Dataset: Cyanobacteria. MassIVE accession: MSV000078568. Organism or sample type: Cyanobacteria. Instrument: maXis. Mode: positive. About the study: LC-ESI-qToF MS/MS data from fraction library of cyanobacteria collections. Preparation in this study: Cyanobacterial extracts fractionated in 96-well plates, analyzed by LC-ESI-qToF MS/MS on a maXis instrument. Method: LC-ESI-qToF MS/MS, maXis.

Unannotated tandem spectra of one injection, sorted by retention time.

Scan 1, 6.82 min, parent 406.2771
102.0698 ... 57
137.0677 ... 100
151.0096 ... 40
157.0737 ... 41
162.9953 ... 52
207.0515 ... 39
228.1111 ... 52
233.0676 ... 81
242.9169 ... 39
260.1137 ... 48
263.1011 ... 42
271.1354 ... 69
274.1755 ... 49
277.0877 ... 52
293.1419 ... 39
307.6705 ... 45
321.1223 ... 48
345.0410 ... 49
362.2338 ... 43
364.2178 ... 46
371.1367 ... 44
372.2610 ... 43
381.2115 ... 39
382.1907 ... 43
382.7130 ... 40
384.2396 ... 46
403.0755 ... 46
404.0651 ... 43

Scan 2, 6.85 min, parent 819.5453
145.0983 ... 9
145.1726 ... 10
183.2098 ... 9
186.0330 ... 9
189.0448 ... 10
199.1425 ... 9
210.1111 ... 9
232.1051 ... 11
257.8010 ... 10
362.0555 ... 10
371.1785 ... 10
379.6622 ... 11
384.2442 ... 10
509.2180 ... 10
535.2548 ... 10
582.6898 ... 9
590.1603 ... 10
619.4525 ... 9
639.0830 ... 10
710.5405 ... 9
751.5168 ... 100
752.5236 ... 41
753.5210 ... 13
759.3368 ... 10
782.3233 ... 10
815.5178 ... 14
817.3490 ... 12
817.5311 ... 11

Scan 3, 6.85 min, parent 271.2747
99.0817 ... 29
100.9887 ... 26
117.0415 ... 43
130.0536 ... 29
135.1158 ... 22
139.0510 ... 23
143.9952 ... 25
145.0161 ... 72
147.1167 ... 24
155.1066 ... 40
159.0276 ... 23
161.0629 ... 51
163.0217 ... 46
163.1451 ... 27
165.0675 ... 22
189.0410 ... 100
191.1082 ... 22
207.0499 ... 24
223.1661 ... 23
231.0572 ... 23
233.0748 ... 40
234.0741 ... 25
237.1107 ... 31
238.2214 ... 27
239.1654 ... 57
255.1682 ... 23
255.2286 ... 25
262.9394 ... 33

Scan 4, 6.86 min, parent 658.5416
133.0849 ... 32
177.1105 ... 31
183.2082 ... 13
221.1396 ... 14
239.1557 ... 8
265.1649 ... 9
271.2690 ... 6
353.2100 ... 12
384.2430 ... 8
415.2468 ... 9
441.2636 ... 6
459.2801 ... 51
460.2775 ... 11
525.1792 ... 6
572.2234 ... 22
573.2269 ... 13
574.2293 ... 10
597.4603 ... 7
631.2350 ... 6
641.4799 ... 100
642.4854 ... 52
643.4907 ... 7
655.2717 ... 8
655.3084 ... 9
655.4261 ... 8
655.5095 ... 6
656.2968 ... 7
656.4947 ... 6

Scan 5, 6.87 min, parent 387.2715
98.9943 ... 30
108.9583 ... 29
130.0284 ... 34
136.9727 ... 33
196.0757 ... 29
217.0594 ... 27
221.1337 ... 30
238.1226 ... 28
271.0985 ... 28
277.0907 ... 40
281.0920 ... 28
283.1676 ... 28
294.1437 ... 35
296.1884 ... 38
305.1820 ... 49
317.1356 ... 28
317.9407 ... 28
318.1465 ... 30
326.0979 ... 28
343.2161 ... 31
365.1613 ... 32
367.3227 ... 27
377.7830 ... 40
384.2435 ... 100
384.7440 ... 89
385.1747 ... 65
385.2520 ... 77
385.7465 ... 31

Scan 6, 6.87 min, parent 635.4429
145.0237 ... 4
189.0437 ... 5
233.0628 ... 5
244.1641 ... 4
274.1777 ... 4
277.1120 ... 4
278.1035 ... 4
300.9618 ... 4
309.1970 ... 4
321.1248 ... 6
356.6597 ... 4
362.2301 ... 5
362.7368 ... 5
363.3891 ... 4
381.1521 ... 5
384.2440 ... 9
384.7431 ... 4
503.3185 ... 8
536.8113 ... 4
547.3537 ... 5
550.2634 ... 5
554.4584 ... 4
591.3766 ... 8
617.7733 ... 4
619.0997 ... 4
629.3582 ... 4
632.3325 ... 5
633.4537 ... 100

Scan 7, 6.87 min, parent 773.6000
161.1275 ... 8
166.0582 ... 10
177.1108 ... 9
208.0667 ... 8
251.1240 ... 8
311.1389 ... 8
315.2953 ... 8
322.0635 ... 9
330.0669 ... 8
362.7179 ... 8
368.6628 ... 8
374.0900 ... 8
376.2372 ... 8
473.1286 ... 9
518.1983 ... 10
519.6763 ... 9
531.3929 ... 9
598.5388 ... 8
677.4625 ... 8
707.4866 ... 100
707.5872 ... 9
708.4959 ... 55
709.4908 ... 18
723.4723 ... 17
742.2283 ... 8
754.3746 ... 9
769.4946 ... 12
771.4966 ... 8

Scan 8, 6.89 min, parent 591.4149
157.1006 ... 4
189.0361 ... 3
233.0663 ... 5
236.1396 ... 3
273.0781 ... 4
277.0912 ... 4
296.2055 ... 5
301.2083 ... 4
309.1899 ... 3
318.2033 ... 3
318.6970 ... 4
340.0413 ... 4
340.2155 ... 13
340.7170 ... 4
347.0836 ... 3
362.2205 ... 7
363.2243 ... 4
415.2664 ... 4
427.3109 ... 4
460.3071 ... 4
503.0959 ... 4
503.3215 ... 6
531.3719 ... 4
547.3479 ... 16
548.3528 ... 9
569.6514 ... 4
582.9961 ... 4
589.4245 ... 100

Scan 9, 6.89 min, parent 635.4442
109.0642 ... 3
133.0931 ... 3
189.0433 ... 3
259.0963 ... 3
267.0534 ... 3
271.1410 ... 3
277.0965 ... 6
301.0342 ... 2
339.1758 ... 3
341.7096 ... 3
362.2312 ... 8
362.7443 ... 3
365.2353 ... 2
372.0755 ... 3
384.2331 ... 2
384.7445 ... 4
451.2145 ... 4
475.2391 ... 3
494.3002 ... 3
503.3192 ... 3
521.2018 ... 3
547.3475 ... 5
591.3730 ... 5
628.6442 ... 3
632.7077 ... 3
633.2363 ... 3
633.4514 ... 100
633.7895 ... 4

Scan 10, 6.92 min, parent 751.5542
130.0854 ... 43
196.1485 ... 48
219.1024 ... 52
233.0642 ... 47
325.0820 ... 48
340.2100 ... 51
385.1810 ... 43
407.0284 ... 52
414.2436 ... 46
425.1503 ... 54
435.7292 ... 52
442.4855 ... 49
460.2481 ... 49
460.3805 ... 50
465.3773 ... 100
510.0131 ... 58
541.5583 ... 49
563.7112 ... 47
627.2239 ... 97
653.4061 ... 60
661.6533 ... 46
677.7692 ... 57
685.5182 ... 53
705.1920 ... 50
723.1801 ... 53
732.4368 ... 54
737.8655 ... 45
749.4656 ... 48

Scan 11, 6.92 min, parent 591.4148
121.0936 ... 2
135.0741 ... 2
172.0829 ... 3
233.0665 ... 2
262.8941 ... 2
274.1661 ... 3
277.1025 ... 4
308.0856 ... 2
314.1024 ... 2
318.2033 ... 3
319.2100 ... 3
340.7222 ... 3
362.2307 ... 3
387.0425 ... 2
433.2797 ... 2
486.7151 ... 2
499.2650 ... 2
503.3299 ... 3
516.3884 ... 3
547.0281 ... 2
547.3484 ... 8
547.4518 ... 4
548.3552 ... 3
557.2277 ... 2
576.2744 ... 2
589.1420 ... 2
589.3397 ... 3
589.4275 ... 100

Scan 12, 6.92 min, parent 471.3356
105.0673 ... 6
116.0674 ... 10
117.0456 ... 7
170.1069 ... 7
183.0696 ... 6
210.1082 ... 5
238.2148 ... 50
239.2244 ... 9
266.2090 ... 66
267.2132 ... 18
274.1749 ... 7
284.2211 ... 6
296.6858 ... 6
302.1590 ... 100
303.1599 ... 12
329.1569 ... 6
380.2774 ... 26
381.2746 ... 14
393.6565 ... 5
395.2772 ... 8
399.1884 ... 6
437.1429 ... 6
440.1691 ... 6
450.6701 ... 6
452.3037 ... 6
468.4049 ... 6
469.2670 ... 7
469.4007 ... 6

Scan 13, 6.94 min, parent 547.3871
109.1040 ... 3
165.0726 ... 3
175.1117 ... 3
194.9296 ... 2
219.1055 ... 3
223.1007 ... 2
231.1359 ... 3
243.1028 ... 4
261.1320 ... 2
293.0871 ... 2
303.1035 ... 2
318.2058 ... 2
340.2193 ... 6
363.1587 ... 4
367.1824 ... 2
390.2720 ... 2
392.8082 ... 2
415.2693 ... 4
416.2839 ... 2
443.7049 ... 2
456.1415 ... 3
483.6598 ... 2
487.3510 ... 3
503.3231 ... 11
504.3226 ... 6
543.7609 ... 2
545.4006 ... 100
545.4926 ... 3

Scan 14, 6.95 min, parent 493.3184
134.9771 ... 7
148.1130 ... 8
183.0761 ... 11
194.1107 ... 8
213.1194 ... 8
234.0437 ... 8
243.0873 ... 8
274.2113 ... 8
290.1641 ... 7
306.2008 ... 76
307.2057 ... 25
315.2747 ... 6
318.0549 ... 7
318.7119 ... 6
398.1793 ... 7
398.3540 ... 7
406.9724 ... 7
420.2702 ... 71
421.2762 ... 23
428.2051 ... 6
434.0402 ... 6
457.1325 ... 8
474.1346 ... 7
477.4904 ... 8
479.3580 ... 6
489.3669 ... 11
490.3669 ... 100
491.3680 ... 34

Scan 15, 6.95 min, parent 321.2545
66.0930 ... 17
103.0533 ... 15
121.1025 ... 15
123.0751 ... 17
145.0144 ... 16
177.1085 ... 20
183.0724 ... 16
184.0027 ... 17
187.0334 ... 15
190.0477 ... 19
203.0515 ... 15
207.1674 ... 16
208.1282 ... 18
230.1384 ... 19
247.2476 ... 17
249.1791 ... 18
263.2558 ... 15
275.1316 ... 15
279.2337 ... 16
282.0745 ... 16
303.0273 ... 15
303.2248 ... 24
318.2110 ... 20
318.7037 ... 100
319.1385 ... 22
319.2107 ... 68
319.3084 ... 20
319.7040 ... 16

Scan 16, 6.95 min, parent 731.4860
133.0822 ... 5
177.1113 ... 11
200.1042 ... 5
220.0611 ... 7
221.1290 ... 11
265.1612 ... 6
270.3066 ... 7
273.0754 ... 5
291.1855 ... 6
296.0521 ... 6
307.0805 ... 5
353.2148 ... 5
470.3112 ... 6
535.6049 ... 5
539.2343 ... 9
547.3386 ... 10
566.1193 ... 6
583.1080 ... 5
586.2265 ... 5
587.1671 ... 6
611.2571 ... 6
632.2287 ... 6
663.4652 ... 100
664.4657 ... 40
665.4721 ... 17
666.4543 ... 6
685.4471 ... 8
729.5283 ... 12

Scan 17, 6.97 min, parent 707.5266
140.8283 ... 36
161.0672 ... 32
168.0935 ... 26
226.8532 ... 26
248.0463 ... 37
252.2834 ... 27
287.1344 ... 35
318.7049 ... 27
384.2132 ... 35
411.2073 ... 29
440.7124 ... 27
478.6959 ... 27
523.1907 ... 41
534.2516 ... 27
561.3136 ... 32
567.2090 ... 27
583.2523 ... 27
607.2494 ... 49
608.2380 ... 27
619.4517 ... 100
662.2375 ... 29
663.3699 ... 29
675.4142 ... 27
678.3864 ... 36
694.8138 ... 29
703.5322 ... 37
704.1815 ... 34
704.8913 ... 27

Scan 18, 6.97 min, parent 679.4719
90.9774 ... 8
165.0394 ... 6
194.0442 ... 6
212.0979 ... 7
287.1378 ... 7
296.1925 ... 6
309.2012 ... 7
315.2959 ... 6
343.2219 ... 7
351.2461 ... 8
362.7490 ... 7
385.1785 ... 10
388.1007 ... 7
401.6579 ... 8
415.2653 ... 7
453.1921 ... 7
529.2857 ... 7
577.2068 ... 7
587.6924 ... 6
620.8752 ... 6
635.4013 ... 16
636.4180 ... 7
647.9641 ... 7
662.7293 ... 6
667.7960 ... 6
677.4039 ... 8
677.4824 ... 100
677.8917 ... 10

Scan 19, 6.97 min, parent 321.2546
84.9544 ... 9
105.0694 ... 9
139.0516 ... 9
147.0154 ... 9
162.0639 ... 9
162.9799 ... 10
169.1247 ... 10
171.1340 ... 9
172.9614 ... 9
177.1085 ... 9
185.0541 ... 10
189.0448 ... 11
190.0539 ... 10
196.0901 ... 12
203.0587 ... 10
205.0900 ... 9
207.0872 ... 10
233.0574 ... 9
241.0498 ... 9
253.1091 ... 10
263.1170 ... 10
267.2005 ... 11
269.8651 ... 12
296.1960 ... 9
301.0730 ... 11
318.1996 ... 17
318.7056 ... 100
319.2121 ... 37

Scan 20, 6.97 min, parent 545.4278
142.0458 ... 70
142.0909 ... 51
149.0932 ... 53
189.0414 ... 74
189.0695 ... 48
191.1028 ... 49
226.9521 ... 47
246.1004 ... 52
277.0994 ... 62
285.0674 ... 58
296.1945 ... 100
313.1685 ... 67
337.1672 ... 49
340.2184 ... 52
372.1186 ... 52
373.1637 ... 53
403.2310 ... 56
416.1865 ... 64
434.0817 ... 60
469.1682 ... 48
475.3835 ... 62
478.2954 ... 51
487.3554 ... 81
498.4919 ... 58
503.3164 ... 90
506.6077 ... 70
543.2853 ... 57
543.3846 ... 94

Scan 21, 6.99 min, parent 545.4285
101.0127 ... 55
111.1235 ... 51
133.0831 ... 56
185.0219 ... 56
185.1112 ... 72
191.0780 ... 57
198.0318 ... 52
215.1435 ... 65
233.0674 ... 68
255.1523 ... 60
318.2056 ... 75
391.2241 ... 55
401.8414 ... 55
402.2205 ... 60
425.2203 ... 57
426.0169 ... 71
435.6546 ... 63
461.0002 ... 80
470.9978 ... 61
480.0816 ... 61
484.2421 ... 60
498.4740 ... 73
503.3114 ... 53
505.0320 ... 63
522.2759 ... 76
541.5077 ... 55
543.3874 ... 100
543.4454 ... 53

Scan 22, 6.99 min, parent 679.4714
133.0876 ... 10
155.9158 ... 6
159.1181 ... 8
188.1483 ... 5
189.1351 ... 6
237.1414 ... 5
383.1527 ... 5
416.2717 ... 6
425.0603 ... 5
460.2889 ... 5
484.1501 ... 6
488.6669 ... 5
489.1950 ... 7
550.2311 ... 5
582.2429 ... 7
583.4349 ... 6
614.2574 ... 7
614.8149 ... 5
635.4036 ... 12
636.4070 ... 14
637.4073 ... 5
646.4096 ... 6
658.9074 ... 5
660.2210 ... 6
660.8041 ... 7
677.4092 ... 10
677.4790 ... 100
677.9022 ... 10

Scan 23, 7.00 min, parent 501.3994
81.9905 ... 73
112.0486 ... 100
117.0650 ... 73
153.1004 ... 71
154.1538 ... 68
155.8810 ... 73
170.0577 ... 64
178.0500 ... 70
192.1690 ... 88
193.0667 ... 65
203.0004 ... 68
227.9576 ... 74
252.1600 ... 73
323.1330 ... 62
337.8400 ... 65
340.2220 ... 76
353.1023 ... 68
366.2943 ... 67
379.2668 ... 62
405.1596 ... 73
411.2597 ... 82
416.6535 ... 91
473.1166 ... 64
481.3848 ... 64
488.6713 ... 89
498.1852 ... 70
499.3261 ... 68
499.3627 ... 68

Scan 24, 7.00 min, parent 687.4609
113.1320 ... 6
133.0847 ... 16
135.0997 ... 7
177.1115 ... 20
183.2055 ... 8
184.2052 ... 10
191.1440 ... 7
221.1312 ... 6
227.2370 ... 7
295.1658 ... 6
309.1880 ... 7
325.2796 ... 6
347.1401 ... 6
384.2481 ... 7
404.1867 ... 6
417.1005 ... 6
486.2939 ... 6
503.3087 ... 12
504.3114 ... 6
510.1707 ... 7
510.4045 ... 6
577.1542 ... 8
610.3029 ... 7
618.1456 ... 6
619.4354 ... 100
620.4384 ... 31
621.4482 ... 10
685.4994 ... 24

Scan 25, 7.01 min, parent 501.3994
100.0707 ... 67
106.0754 ... 67
136.0729 ... 76
173.0502 ... 71
180.0045 ... 71
206.1143 ... 76
226.9494 ... 83
237.0706 ... 76
237.1871 ... 84
245.0927 ... 79
266.1179 ... 100
283.0393 ... 81
288.9142 ... 67
296.1922 ... 84
311.0901 ... 73
318.2144 ... 92
319.1772 ... 70
321.1145 ... 89
329.1820 ... 92
338.2092 ... 70
434.3051 ... 83
447.3003 ... 71
448.1552 ... 71
460.0985 ... 71
462.1713 ... 73
485.2845 ... 79
499.3878 ... 70
499.6651 ... 70

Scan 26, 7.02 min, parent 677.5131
121.0979 ... 50
232.0928 ... 37
238.0676 ... 40
247.1096 ... 37
271.0627 ... 40
277.0891 ... 75
297.1281 ... 50
318.7045 ... 42
339.1542 ... 38
398.3139 ... 43
405.0430 ... 50
415.2567 ... 36
420.2725 ... 37
464.7507 ... 40
487.6550 ... 39
494.4026 ... 38
555.2138 ... 52
589.7634 ... 44
615.1450 ... 39
621.7228 ... 44
631.1226 ... 37
635.3911 ... 54
635.4404 ... 43
636.4011 ... 50
636.4316 ... 63
668.3868 ... 40
675.4219 ... 38
675.4612 ... 100

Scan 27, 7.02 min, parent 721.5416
132.9888 ... 64
133.0829 ... 65
133.1013 ... 74
165.1287 ... 68
190.0420 ... 60
192.0254 ... 72
205.1212 ... 64
210.7722 ... 66
215.1257 ... 68
220.1347 ... 84
233.1340 ... 60
234.2110 ... 62
237.1074 ... 78
285.2385 ... 66
291.0799 ... 76
293.0800 ... 58
316.0276 ... 57
332.2186 ... 62
341.1216 ... 65
345.0034 ... 58
353.1880 ... 66
366.1378 ... 69
482.2509 ... 60
579.1827 ... 61
640.9404 ... 62
676.7744 ... 61
701.2333 ... 70
719.3008 ... 100

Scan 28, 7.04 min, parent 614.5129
117.0906 ... 11
133.0882 ... 19
141.1669 ... 12
161.1199 ... 12
177.1111 ... 47
178.1075 ... 12
221.1404 ... 20
243.1799 ... 11
265.9553 ... 10
274.2206 ... 13
283.0642 ... 12
296.1953 ... 13
315.2883 ... 21
331.2287 ... 11
359.3258 ... 12
371.2430 ... 11
378.2512 ... 10
415.2517 ... 16
435.7368 ... 14
452.3611 ... 11
457.3315 ... 12
494.9124 ... 12
518.2164 ... 11
531.3929 ... 11
597.4562 ... 100
598.4561 ... 36
598.5157 ... 10
605.4975 ... 13

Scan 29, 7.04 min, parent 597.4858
57.9057 ... 17
117.1035 ... 17
133.0855 ... 67
161.1141 ... 32
177.1086 ... 84
178.1115 ... 23
183.2090 ... 60
221.1365 ... 53
265.1638 ... 36
271.2601 ... 57
310.1847 ... 17
315.2863 ... 35
318.6899 ... 18
353.2172 ... 20
359.3215 ... 24
371.2291 ... 24
415.2552 ... 100
416.2542 ... 51
479.6969 ... 18
531.3834 ... 91
532.3886 ... 40
549.2173 ... 16
553.4224 ... 17
554.2195 ... 17
567.5207 ... 18
580.4473 ... 20
594.3996 ... 23
595.3842 ... 21

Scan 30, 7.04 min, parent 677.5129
101.0136 ... 43
239.1496 ... 45
291.2256 ... 55
305.0812 ... 50
344.9808 ... 53
350.1048 ... 45
407.1402 ... 46
417.1240 ... 44
479.6534 ... 46
493.0798 ... 43
500.6527 ... 51
518.2074 ... 48
525.2127 ... 52
526.3079 ... 43
541.1824 ... 47
541.7243 ... 61
574.2318 ... 100
575.2287 ... 43
578.2724 ... 50
595.6937 ... 45
605.2086 ... 43
611.1624 ... 44
636.3677 ... 46
641.3681 ... 47
644.1332 ... 48
663.3326 ... 47
675.2375 ... 56
675.4665 ... 49

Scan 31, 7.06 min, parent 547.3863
162.0714 ... 2
163.1449 ... 1
176.0187 ... 1
198.0989 ... 1
206.0172 ... 2
233.0702 ... 1
234.0892 ... 2
275.1874 ... 1
296.1884 ... 3
327.2350 ... 1
328.1897 ... 1
339.0846 ... 1
343.2279 ... 1
344.2164 ... 2
346.2220 ... 2
350.2318 ... 1
361.7032 ... 2
372.2526 ... 2
403.2546 ... 1
451.2489 ... 1
453.1383 ... 1
461.9959 ... 1
478.2775 ... 2
479.2224 ... 1
484.1584 ... 2
500.8760 ... 2
545.1304 ... 1
545.4006 ... 100

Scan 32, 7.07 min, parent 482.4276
97.1006 ... 5
116.0678 ... 6
133.0859 ... 30
153.0560 ... 6
177.1104 ... 20
183.2114 ... 15
195.1203 ... 7
224.1993 ... 9
225.2699 ... 5
231.0929 ... 5
238.9929 ... 5
239.1485 ... 9
252.1932 ... 12
265.1670 ... 7
283.1736 ... 53
284.1814 ... 13
330.1893 ... 16
331.2109 ... 6
352.2615 ... 7
362.9951 ... 5
366.2661 ... 5
404.7587 ... 6
405.1953 ... 7
465.3776 ... 100
466.3224 ... 6
466.3821 ... 28
480.1503 ... 6
480.6673 ... 8

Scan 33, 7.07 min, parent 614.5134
128.0571 ... 36
133.0784 ... 61
149.1295 ... 36
167.0859 ... 37
175.0931 ... 33
183.0911 ... 39
198.2418 ... 37
199.1255 ... 38
200.0928 ... 33
221.1398 ... 58
286.1704 ... 35
309.1833 ... 37
313.1048 ... 36
314.1269 ... 37
327.2061 ... 35
330.3060 ... 36
343.2423 ... 39
348.1825 ... 35
360.9541 ... 37
367.1706 ... 36
392.3582 ... 35
415.2546 ... 47
430.0518 ... 37
545.4185 ... 39
558.2710 ... 36
572.5154 ... 35
597.4580 ... 93
598.4633 ... 100

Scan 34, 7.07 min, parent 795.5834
123.0794 ... 49
131.0860 ... 47
132.9888 ... 53
218.9109 ... 46
229.1339 ... 44
238.0891 ... 47
265.9621 ... 44
288.9311 ... 60
309.1903 ... 46
341.1695 ... 52
352.2423 ... 54
399.3036 ... 96
399.3433 ... 49
440.1982 ... 45
446.0805 ... 55
457.0469 ... 48
509.3950 ... 100
512.2402 ... 47
532.2518 ... 47
532.3987 ... 45
569.2817 ... 47
616.1821 ... 48
618.7241 ... 53
620.6713 ... 51
681.4684 ... 47
778.4252 ... 46
793.5408 ... 45
793.9277 ... 46

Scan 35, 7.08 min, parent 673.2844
143.0937 ... 15
157.0609 ... 15
169.1012 ... 26
188.2164 ... 16
274.1747 ... 15
340.2107 ... 15
375.1574 ... 15
513.2156 ... 23
514.2218 ... 26
522.2208 ... 20
523.1868 ... 28
523.2856 ... 19
541.2194 ... 21
553.2367 ... 17
570.2396 ... 25
572.2226 ... 100
573.2285 ... 71
574.2238 ... 60
579.2233 ... 18
580.2139 ... 16
581.2380 ... 19
589.4426 ... 17
597.2192 ... 20
645.2532 ... 19
658.2888 ... 15
670.2972 ... 20
670.4126 ... 23
671.2729 ... 87

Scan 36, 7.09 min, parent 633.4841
103.0552 ... 23
128.0435 ... 21
166.0750 ... 18
188.1098 ... 19
214.0877 ... 22
224.0170 ... 20
246.0532 ... 24
257.1237 ... 28
274.1714 ... 20
278.1203 ... 26
285.2451 ... 23
301.2003 ... 19
313.2717 ... 32
337.1984 ... 24
365.2889 ... 20
481.6624 ... 35
492.7267 ... 19
547.2291 ... 100
548.2347 ... 28
573.2298 ... 29
591.3784 ... 31
610.2234 ... 19
615.2090 ... 19
620.5024 ... 23
624.3755 ... 21
630.3176 ... 19
630.3844 ... 23
631.8754 ... 22

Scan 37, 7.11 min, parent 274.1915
118.8829 ... 18
126.0157 ... 19
139.0486 ... 24
145.0179 ... 25
160.9483 ... 20
161.0632 ... 100
162.0638 ... 21
163.0343 ... 26
163.0611 ... 19
167.0010 ... 18
171.0270 ... 19
173.0973 ... 22
174.0728 ... 22
183.0770 ... 100
184.0767 ... 22
189.0420 ... 34
190.0475 ... 44
190.1600 ... 19
197.0275 ... 23
214.1635 ... 18
233.0686 ... 93
235.0646 ... 22
246.0783 ... 20
251.0774 ... 22
259.0903 ... 27
272.1452 ... 20
272.1911 ... 20
272.3159 ... 24

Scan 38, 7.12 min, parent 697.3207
177.0050 ... 10
478.2165 ... 10
492.2101 ... 10
505.2307 ... 11
518.1910 ... 13
522.2598 ... 10
526.2516 ... 13
533.2251 ... 22
534.2171 ... 14
551.2191 ... 11
551.2678 ... 13
553.2545 ... 11
554.2304 ... 10
567.2555 ... 48
568.2693 ... 33
569.2640 ... 16
577.2117 ... 13
578.2051 ... 10
579.2534 ... 21
581.2377 ... 48
582.2375 ... 33
583.2458 ... 10
595.2112 ... 14
596.2638 ... 100
597.2572 ... 40
685.5137 ... 16
693.3636 ... 14
693.4570 ... 13

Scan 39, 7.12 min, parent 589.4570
105.0285 ... 52
123.9332 ... 48
149.0760 ... 58
175.0036 ... 49
175.0220 ... 56
175.1116 ... 53
187.0523 ... 84
264.0344 ... 57
267.0766 ... 49
275.1775 ... 84
277.0991 ... 51
322.1031 ... 52
331.1602 ... 58
348.1231 ... 52
352.0780 ... 60
378.1749 ... 51
397.2818 ... 56
433.2564 ... 57
438.3211 ... 53
447.2751 ... 56
523.1901 ... 73
531.3881 ... 51
542.2438 ... 61
546.8278 ... 62
547.3543 ... 100
554.3607 ... 52
555.4531 ... 49
587.4200 ... 56

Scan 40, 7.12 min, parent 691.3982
105.0733 ... 67
128.9596 ... 73
133.0875 ... 68
179.1241 ... 59
193.9414 ... 61
239.0852 ... 69
244.1336 ... 68
244.1588 ... 85
255.1108 ... 64
336.2356 ... 61
368.2277 ... 73
376.8324 ... 57
385.2590 ... 60
420.3011 ... 57
460.2095 ... 73
553.2366 ... 96
553.7797 ... 65
581.2201 ... 61
594.6504 ... 81
596.2553 ... 71
620.4348 ... 63
621.4297 ... 100
661.2231 ... 65
675.4290 ... 64
679.9002 ... 67
683.2880 ... 60
687.4929 ... 61
689.4669 ... 81

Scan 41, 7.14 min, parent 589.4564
105.0633 ... 76
162.9368 ... 65
169.0575 ... 73
173.0740 ... 68
175.1013 ... 86
225.0732 ... 75
266.0924 ... 87
276.1296 ... 78
313.2673 ... 71
319.1315 ... 76
337.1893 ... 76
339.1951 ... 73
374.1372 ... 71
374.1795 ... 71
386.1743 ... 78
399.0020 ... 67
407.1935 ... 67
424.1419 ... 87
459.3033 ... 84
473.7232 ... 100
524.8356 ... 87
533.3184 ... 76
547.3556 ... 79
554.7411 ... 78
568.4282 ... 71
580.8565 ... 67
586.1401 ... 73
587.7072 ... 68

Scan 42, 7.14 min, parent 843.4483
163.1477 ... 44
265.0429 ... 47
391.1826 ... 52
408.1057 ... 57
409.1952 ... 48
420.2740 ... 52
441.2184 ... 43
471.1881 ... 43
481.1247 ... 46
513.1558 ... 47
594.2410 ... 58
647.3287 ... 45
693.3124 ... 43
697.3083 ... 64
727.3318 ... 51
729.3835 ... 44
744.3301 ... 63
765.5344 ... 48
766.5255 ... 49
767.1728 ... 50
775.3830 ... 100
777.3665 ... 54
779.4091 ... 45
793.3679 ... 85
807.3912 ... 52
808.3965 ... 49
825.3932 ... 69
839.5824 ... 43

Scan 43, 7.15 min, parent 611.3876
133.0841 ... 73
141.1672 ... 25
171.0273 ... 23
177.1115 ... 57
178.1192 ... 21
233.0553 ... 21
239.1594 ... 21
266.1086 ... 22
283.1453 ... 41
309.1922 ... 22
367.0644 ... 22
373.1423 ... 26
388.1362 ... 29
389.2152 ... 23
415.2622 ... 55
485.8160 ... 28
492.3478 ... 22
495.4529 ... 28
547.2615 ... 26
550.2828 ... 27
587.7216 ... 23
597.4604 ... 100
598.4673 ... 33
598.5083 ... 24
599.4891 ... 25
608.3338 ... 30
608.8855 ... 46
609.3922 ... 90

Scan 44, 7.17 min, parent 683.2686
319.0526 ... 19
409.2085 ... 17
493.1840 ... 24
519.1620 ... 18
522.2327 ... 20
547.1888 ... 34
548.1898 ... 19
549.2110 ... 21
553.2527 ... 19
565.1732 ... 18
565.2167 ... 27
582.2194 ... 50
583.2199 ... 19
583.2868 ... 23
591.1873 ... 48
593.2303 ... 24
594.2356 ... 17
603.2195 ... 20
619.4340 ... 52
620.4438 ... 28
635.3954 ... 21
665.2185 ... 34
666.2398 ... 33
674.8752 ... 19
675.2475 ... 18
679.4398 ... 100
680.4406 ... 63
681.4532 ... 43

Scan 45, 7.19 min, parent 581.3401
111.1232 ... 10
176.0713 ... 12
246.1060 ... 11
261.1217 ... 11
271.2393 ... 14
296.1849 ... 12
407.2203 ... 18
408.2266 ... 13
421.2325 ... 15
422.2468 ... 11
435.2499 ... 13
445.2352 ... 11
465.2228 ... 12
473.2409 ... 11
479.2237 ... 15
489.1981 ... 12
493.2618 ... 25
494.2615 ... 44
507.2668 ... 11
508.2814 ... 11
547.2505 ... 11
553.2827 ... 40
554.2759 ... 12
577.4118 ... 25
578.4192 ... 100
579.2231 ... 26
579.3768 ... 25
579.4308 ... 15

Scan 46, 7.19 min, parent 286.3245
117.9514 ... 66
141.1360 ... 63
145.1051 ... 100
147.0801 ... 55
160.1539 ... 60
166.0504 ... 87
173.8992 ... 69
179.1774 ... 60
189.1647 ... 85
193.9993 ... 70
209.0676 ... 61
220.9294 ... 55
223.0803 ... 73
238.1133 ... 88
239.2510 ... 67
250.2037 ... 54
260.1064 ... 79
268.2972 ... 60
271.1213 ... 79
284.2888 ... 40
284.3258 ... 54

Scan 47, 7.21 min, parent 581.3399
225.1061 ... 12
253.1589 ... 15
290.1530 ... 15
295.9963 ... 12
332.2433 ... 14
334.2452 ... 12
398.4004 ... 15
421.2312 ... 32
433.0690 ... 13
434.2212 ... 13
447.2295 ... 19
479.2568 ... 18
480.3025 ... 14
487.1551 ... 14
493.2619 ... 25
494.2652 ... 30
507.2665 ... 19
509.2812 ... 13
516.5590 ... 15
535.2299 ... 18
553.2794 ... 55
554.2843 ... 31
561.2150 ... 26
575.7713 ... 14
577.4117 ... 36
578.4180 ... 63
579.2197 ... 100
579.4133 ... 27

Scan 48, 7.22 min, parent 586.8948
138.1046 ... 44
205.1435 ... 53
225.0843 ... 40
251.1931 ... 40
257.2222 ... 46
262.0744 ... 53
278.2194 ... 42
331.6884 ... 38
359.3027 ... 40
386.2979 ... 42
392.2352 ... 38
434.9930 ... 43
460.3152 ... 39
472.0897 ... 40
475.1693 ... 49
504.1273 ... 44
517.2784 ... 46
529.3755 ... 38
533.2704 ... 61
545.3290 ... 52
553.3196 ... 49
567.4753 ... 52
568.6538 ... 38
583.3117 ... 100
584.3067 ... 40
584.4724 ... 78
584.5296 ... 55
585.2026 ... 39

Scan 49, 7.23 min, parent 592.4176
127.1575 ... 6
133.0862 ... 8
177.1114 ... 5
203.0395 ... 6
297.1411 ... 5
303.1060 ... 5
305.1956 ... 5
310.0792 ... 5
325.1565 ... 6
371.2387 ... 7
416.2744 ... 5
428.7228 ... 6
459.0905 ... 5
459.3094 ... 5
488.3398 ... 6
495.3269 ... 7
503.3376 ... 5
520.7698 ... 6
547.3452 ... 10
555.1891 ... 5
562.7792 ... 5
589.3442 ... 54
589.4245 ... 100
589.8447 ... 29
590.3458 ... 23
590.4297 ... 53
590.5986 ... 5
590.8356 ... 10

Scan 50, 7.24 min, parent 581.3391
64.9281 ... 11
91.0531 ... 11
133.0873 ... 13
194.0797 ... 11
337.1663 ... 12
367.1318 ... 11
416.4127 ... 14
421.2382 ... 30
421.3333 ... 11
429.6591 ... 13
449.1934 ... 11
460.1987 ... 12
469.9130 ... 11
479.2451 ... 15
494.2658 ... 18
497.1894 ... 10
507.2540 ... 16
515.1218 ... 10
532.3566 ... 12
552.2624 ... 13
561.2137 ... 15
562.2195 ... 11
567.4421 ... 19
577.4130 ... 32
578.4186 ... 62
579.2209 ... 100
579.3505 ... 16
579.4149 ... 17

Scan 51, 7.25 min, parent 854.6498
151.1461 ... 8
161.1324 ... 9
196.9461 ... 8
239.1956 ... 8
243.1658 ... 9
255.0531 ... 8
301.2829 ... 11
319.2977 ... 10
340.2155 ... 8
372.0677 ... 8
425.4614 ... 9
434.3611 ... 18
435.3643 ... 10
436.3600 ... 9
448.0986 ... 11
455.0825 ... 8
529.3942 ... 9
537.2307 ... 8
609.0874 ... 10
676.1625 ... 10
677.5430 ... 8
708.5465 ... 100
709.5492 ... 25
791.1361 ... 8
834.4238 ... 15
837.4469 ... 8
851.5682 ... 8
852.9362 ... 9
